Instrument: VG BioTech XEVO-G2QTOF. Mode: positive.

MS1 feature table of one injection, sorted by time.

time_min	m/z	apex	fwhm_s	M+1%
10.98	153.132	5.0e2	1	-
10.98	415.284	4.7e2	3	29
10.98	635.414	4.6e2	1	-
10.98	109.101	3.2e2	2	-
10.98	658.503	3.0e2	2	-
10.98	549.167	2.9e2	1	-
10.99	333.305	3.5e2	1	-
10.99	415.274	3.3e2	1	-
10.99	240.158	5.6e2	1	-
10.99	371.256	4.7e2	2	-
10.99	354.408	4.3e2	2	-
10.99	207.161	3.6e2	2	-
10.99	459.306	7.8e2	1	-
10.99	616.406	4.2e2	1	45
10.99	254.159	3.0e2	1	-
10.99	225.168	6.4e2	2	-
10.99	333.296	5.0e2	1	-
10.99	282.249	4.1e2	1	-
11.00	615.410	6.0e2	3	-
11.00	223.990	3.6e2	1	-
11.00	466.404	3.0e2	2	-
11.00	615.399	5.6e2	1	-
11.00	777.234	4.9e2	1	-
11.00	482.396	3.8e2	1	-
11.00	626.668	6.0e2	1	-
11.00	179.070	4.8e2	2	-
11.00	226.179	4.1e2	1	-
11.00	763.243	3.0e2	1	-
11.00	738.234	2.9e2	1	-
11.00	268.085	3.1e2	1	-
11.01	710.204	7.7e2	2	-
11.01	268.273	5.6e2	2	-
11.01	752.220	5.0e2	1	43
11.01	778.267	4.7e2	2	-
11.01	637.318	3.5e2	1	-
11.01	658.509	3.4e2	2	-
11.01	226.181	5.4e2	1	-
11.01	354.412	3.2e2	1	-
11.01	297.244	4.1e2	1	-
11.01	731.136	7.5e2	2	43
11.01	391.279	4.3e2	1	-
11.01	711.374	3.4e2	1	36
11.02	778.254	7.7e2	2	35
11.02	207.158	4.3e2	3	-
11.02	547.362	3.0e2	1	-
11.02	179.069	3.0e2	1	-
11.02	459.300	4.5e2	1	-
11.02	752.212	4.5e2	1	-
11.02	738.240	3.5e2	1	-
11.02	763.233	5.1e2	2	-
11.02	731.148	4.5e2	1	-
11.02	235.180	4.1e2	4	-
11.02	711.212	3.7e2	2	-
11.02	200.166	3.5e2	1	-
11.02	795.253	6.1e2	2	-
11.02	255.231	4.6e2	1	-
11.02	626.662	4.6e2	2	-
11.02	295.226	3.7e2	2	-
11.02	333.294	3.6e2	1	-
11.02	236.141	3.2e2	1	-
11.02	754.224	3.0e2	1	-
11.03	226.178	5.8e2	1	-
11.03	482.399	4.4e2	1	-
11.03	570.455	3.3e2	2	-
11.03	503.342	3.9e2	1	-
11.03	245.112	3.1e2	1	-
11.03	268.271	5.4e2	2	-
11.03	187.128	4.1e2	2	-
11.03	279.234	3.9e2	1	-
11.03	124.085	3.6e2	2	-
11.03	268.082	3.9e2	1	-
11.04	377.323	6.9e2	1	-
11.04	184.133	4.8e2	2	-
11.04	315.253	5.5e2	2	-
11.04	171.139	5.2e2	1	-
11.04	526.425	3.8e2	2	-
11.04	421.346	3.6e2	1	-
11.04	112.018	3.5e2	2	-
11.04	207.156	3.3e2	1	-
11.04	609.304	3.0e2	1	-
11.04	547.365	3.7e2	1	-
11.04	441.263	3.6e2	2	-
11.04	598.625	2.9e2	2	-
11.05	794.255	7.3e2	1	-
11.05	356.351	7.0e2	3	-
11.05	356.356	5.6e2	1	-
11.05	615.409	4.9e2	1	-
11.05	503.335	3.5e2	1	-
11.05	200.166	3.1e2	1	-
11.05	333.299	4.0e2	4	-
11.05	459.309	3.8e2	1	-
11.05	279.157	3.0e2	1	-
11.05	616.414	3.3e2	1	-
11.05	563.188	3.1e2	1	-
11.05	124.088	3.4e2	1	-
11.05	333.304	3.4e2	1	-
11.06	240.160	4.7e2	5	-
11.06	235.178	3.8e2	1	-
11.06	438.382	3.3e2	2	-
11.06	242.283	3.0e2	1	-
11.06	235.184	3.0e2	1	-
11.06	793.262	6.1e2	1	-
11.06	130.159	4.2e2	1	-
11.06	354.408	5.0e2	5	-
11.06	693.174	3.6e2	1	-
11.07	257.270	6.2e2	1	-
11.07	200.164	4.0e2	1	-
11.07	615.415	3.7e2	1	-
11.07	153.138	5.7e2	2	-
11.07	391.288	3.9e2	2	-
11.07	377.323	4.1e2	1	-
11.07	611.331	3.7e2	1	-
11.07	526.427	3.0e2	2	-
11.07	381.242	3.8e2	2	-
11.07	170.095	2.9e2	1	-
11.07	282.249	3.8e2	2	-
11.07	482.400	3.1e2	1	-
11.08	295.227	3.5e2	3	-
11.08	130.162	2.9e2	1	-
11.08	679.435	3.6e2	1	-
11.08	207.160	4.6e2	2	-
11.08	271.286	4.6e2	1	-
11.08	255.231	4.1e2	1	-
11.08	235.134	3.3e2	1	-
11.08	158.117	3.2e2	2	-
11.08	268.269	3.0e2	3	-
11.08	794.229	2.9e2	1	-
11.08	153.129	4.1e2	1	-
11.08	187.126	3.8e2	4	-
11.08	130.158	3.7e2	1	-
11.09	235.180	5.3e2	3	-
11.09	793.260	7.9e2	1	39
11.09	391.284	4.3e2	1	-
11.09	377.318	3.1e2	1	-
11.09	611.322	4.0e2	1	45
11.09	315.251	4.0e2	0	-
11.09	268.084	3.1e2	2	-
11.09	251.185	5.1e2	1	-
11.09	279.234	3.7e2	1	-
11.09	143.123	3.4e2	1	-
11.09	226.178	6.6e2	1	-
11.09	794.246	4.3e2	3	-
11.09	110.019	3.0e2	1	-
11.10	279.230	4.9e2	5	-
11.10	354.404	3.5e2	1	-
11.10	240.159	4.7e2	3	-
11.10	254.153	3.9e2	3	-
11.11	391.285	3.4e2	1	-
11.11	793.233	5.7e2	1	43
11.11	184.133	5.7e2	3	-
11.11	659.218	4.4e2	1	-
11.11	371.097	3.2e2	1	-
11.12	251.185	3.8e2	1	-
11.12	293.213	3.4e2	1	-
11.12	281.247	6.7e2	3	-
11.12	623.292	5.3e2	2	-
11.12	149.021	4.0e2	2	-
11.12	659.228	3.8e2	1	50
11.12	245.115	4.3e2	6	-
11.12	236.140	3.3e2	5	-
11.12	124.087	5.5e2	8	-
11.12	284.294	4.4e2	1	-
11.12	170.096	3.1e2	2	-
11.12	247.246	2.9e2	1	-
11.12	235.137	3.4e2	1	-
11.13	265.253	7.9e2	2	-
11.13	609.267	3.0e2	1	-
11.13	371.102	3.4e2	1	-
11.13	247.243	3.4e2	1	-
11.13	142.097	4.4e2	4	-
11.13	391.283	4.0e2	1	-
11.13	200.164	3.7e2	1	-
11.13	615.402	3.6e2	1	-
11.13	153.137	4.8e2	2	-
11.14	170.095	3.1e2	2	-
11.14	245.112	4.5e2	1	-
11.14	151.098	3.4e2	1	-
11.14	251.187	3.2e2	1	-
11.14	336.326	6.3e2	2	-
11.14	187.127	4.6e2	1	-
11.14	354.413	4.5e2	2	-
11.15	267.270	4.8e2	1	-
11.15	245.115	4.7e2	2	-
11.15	226.174	4.7e2	1	-
11.15	236.146	3.1e2	2	-
11.15	338.345	5.7e2	2	-
11.15	240.156	4.6e2	2	-
11.15	381.236	3.0e2	1	-
11.15	207.159	7.3e2	4	-
11.15	620.256	4.7e2	1	-
11.15	251.191	3.5e2	1	-
11.15	158.117	3.1e2	1	-
11.16	267.265	3.4e2	2	-
11.16	112.087	3.9e2	2	-
11.16	616.408	3.4e2	1	-
11.16	617.417	3.0e2	2	-
11.16	600.417	5.0e2	1	40
11.16	621.278	6.2e2	1	-
11.16	615.405	5.1e2	2	-
11.17	338.341	5.8e2	2	-
